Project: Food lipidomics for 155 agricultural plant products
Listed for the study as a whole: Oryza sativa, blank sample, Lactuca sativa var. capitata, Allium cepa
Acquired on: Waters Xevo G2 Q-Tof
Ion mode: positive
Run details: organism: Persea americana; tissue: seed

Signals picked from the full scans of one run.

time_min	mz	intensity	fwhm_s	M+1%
2.86	263.273	8.4e2	7	-
2.86	294.254	7.4e2	9	-
2.86	175.150	5.9e2	10	-
2.86	684.469	3.6e2	12	-
2.89	402.335	1.6e3	6	-
2.89	379.287	1.3e3	12	-
2.89	188.959	6.5e2	16	-
2.89	219.211	5.6e2	11	-
2.91	190.960	8.3e2	14	-
2.91	790.633	6.9e2	8	-
2.91	669.519	3.7e2	9	-
2.91	656.425	3.3e2	17	-
2.94	135.118	7.5e2	5	-
2.94	386.331	4.5e2	5	-
2.94	113.062	4.3e2	8	-
2.97	611.424	1.7e3	4	-
2.97	322.283	4.4e2	11	-
2.98	432.321	7.3e2	3	-
2.98	752.532	4.0e2	9	-
2.98	261.262	3.9e2	6	-
2.98	499.377	3.3e2	3	-
2.99	350.311	6.0e2	6	-
2.99	440.370	4.9e2	5	-
2.99	296.263	4.8e2	3	-
2.99	297.275	3.3e2	16	-
3.00	424.342	1.6e3	3	-
3.00	433.332	1.5e3	5	-
3.00	311.256	1.2e3	10	-
3.00	188.956	7.6e2	4	-
3.00	394.347	7.0e2	9	-
3.00	468.404	5.1e2	5	-
3.00	716.529	3.9e2	6	-
3.00	392.324	3.7e2	3	-
3.00	702.499	3.6e2	4	-
3.00	333.311	1.4e3	3	-
3.00	612.451	8.6e2	6	-
3.00	353.343	6.6e2	2	-
3.00	351.254	5.0e2	2	-
3.00	762.540	4.8e2	4	-
3.00	701.488	4.1e2	3	-
